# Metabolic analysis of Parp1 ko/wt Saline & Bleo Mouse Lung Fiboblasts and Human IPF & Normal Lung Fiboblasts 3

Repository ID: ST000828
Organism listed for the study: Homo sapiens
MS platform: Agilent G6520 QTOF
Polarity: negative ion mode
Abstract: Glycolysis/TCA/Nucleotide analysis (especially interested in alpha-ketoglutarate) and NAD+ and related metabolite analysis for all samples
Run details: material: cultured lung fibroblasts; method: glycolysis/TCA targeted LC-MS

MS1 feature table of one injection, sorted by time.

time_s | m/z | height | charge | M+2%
1602 | 310.900 | 8.6e2 | - | -
1603 | 329.919 | 6.1e2 | - | -
1604 | 173.074 | 6.0e2 | - | -
1604 | 194.938 | 5.3e2 | - | -
1605 | 313.904 | 7.6e2 | - | -
1606 | 260.915 | 7.5e2 | - | -
1606 | 209.064 | 6.0e2 | - | -
1606 | 143.107 | 4.8e2 | - | -
1606 | 299.002 | 4.5e2 | - | -
1607 | 248.043 | 6.8e2 | - | -
1608 | 194.902 | 7.0e2 | - | -
1608 | 195.808 | 6.5e2 | - | -
1608 | 271.081 | 5.0e2 | - | -
1609 | 332.912 | 1.1e3 | - | -
1609 | 173.076 | 6.6e2 | - | -
1609 | 281.245 | 4.8e2 | - | -
1610 | 174.060 | 5.3e2 | - | -
1610 | 1010.021 | 5.0e2 | - | -
1611 | 219.844 | 7.4e2 | - | -
1611 | 211.931 | 6.7e2 | - | -
1612 | 197.806 | 7.6e2 | - | -
1612 | 331.918 | 7.6e2 | - | -
1612 | 297.821 | 6.1e2 | - | -
1612 | 248.041 | 5.9e2 | - | -
1612 | 517.034 | 5.2e2 | - | -
1613 | 116.968 | 6.7e2 | - | -
1614 | 693.971 | 5.4e2 | - | -
1615 | 982.333 | 5.4e2 | - | -
1615 | 338.895 | 4.7e2 | - | -
1616 | 196.903 | 4.5e2 | - | -
1617 | 984.005 | 1.0e3 | - | -
1617 | 171.135 | 7.3e2 | - | -
1617 | 214.914 | 5.2e2 | - | -
1618 | 253.020 | 4.6e2 | - | -
1619 | 325.014 | 5.6e2 | - | -
1619 | 260.918 | 5.0e2 | - | -
1620 | 195.810 | 5.8e2 | - | -
1620 | 285.046 | 5.7e2 | - | -
1620 | 313.906 | 5.1e2 | - | -
1621 | 470.253 | 8.0e2 | - | -
1621 | 192.069 | 7.4e2 | - | -
1622 | 314.907 | 7.6e2 | - | -
1622 | 271.158 | 7.1e2 | - | -
1622 | 271.086 | 4.8e2 | - | -
1623 | 143.105 | 7.5e2 | - | -
1623 | 212.929 | 5.9e2 | - | -
1623 | 263.052 | 5.8e2 | - | -
1623 | 663.358 | 5.5e2 | - | -
1624 | 199.167 | 5.8e2 | - | -
1624 | 152.937 | 5.1e2 | - | -
1624 | 221.844 | 5.1e2 | - | -
1624 | 581.957 | 4.7e2 | - | -
1625 | 1005.970 | 8.2e2 | - | -
1625 | 219.844 | 7.6e2 | - | -
1625 | 856.979 | 7.6e2 | - | -
1625 | 339.032 | 4.7e2 | - | -
1626 | 186.972 | 8.2e2 | - | -
1626 | 192.067 | 4.8e2 | - | -
1627 | 433.293 | 1.1e3 | - | -
1627 | 503.274 | 8.2e2 | - | -
1627 | 236.180 | 6.8e2 | - | -
1627 | 337.895 | 6.6e2 | - | -
1627 | 297.820 | 5.8e2 | - | -
1627 | 681.349 | 4.5e2 | - | -
1628 | 661.371 | 7.6e2 | - | -
1628 | 211.930 | 4.9e2 | - | -
1629 | 257.818 | 1.0e3 | - | -
1629 | 130.087 | 6.2e2 | - | -
1629 | 260.921 | 4.7e2 | - | -
1630 | 488.283 | 7.1e2 | - | -
1630 | 130.084 | 5.0e2 | - | -
1630 | 390.253 | 4.9e2 | - | -
1631 | 209.067 | 8.0e2 | - | -
1631 | 755.984 | 7.3e2 | - | -
1631 | 248.043 | 6.9e2 | - | -
1631 | 177.037 | 5.1e2 | - | -
1631 | 459.310 | 4.9e2 | - | -
1632 | 983.991 | 9.8e2 | - | -
1632 | 263.056 | 8.6e2 | - | -
1632 | 329.921 | 5.7e2 | - | -
1632 | 1177.220 | 5.0e2 | - | -
1633 | 271.158 | 1.0e3 | - | -
1633 | 982.315 | 6.1e2 | - | -
1633 | 297.242 | 5.3e2 | - | -
1633 | 137.936 | 4.6e2 | - | -
1634 | 607.380 | 6.5e2 | - | -
1634 | 663.345 | 5.9e2 | - | -
1634 | 174.059 | 5.8e2 | - | -
1635 | 255.821 | 1.1e3 | - | -
1635 | 635.356 | 8.8e2 | - | -
1635 | 513.297 | 7.0e2 | - | -
1636 | 755.976 | 7.5e2 | - | -
1636 | 257.238 | 6.8e2 | - | -
1636 | 461.284 | 5.6e2 | - | -
1636 | 305.022 | 4.8e2 | - | -
1637 | 253.215 | 8.3e2 | - | -
1637 | 332.913 | 8.1e2 | - | -
1637 | 488.277 | 7.1e2 | - | -
1637 | 268.152 | 5.7e2 | - | -
1637 | 472.249 | 5.1e2 | - | -
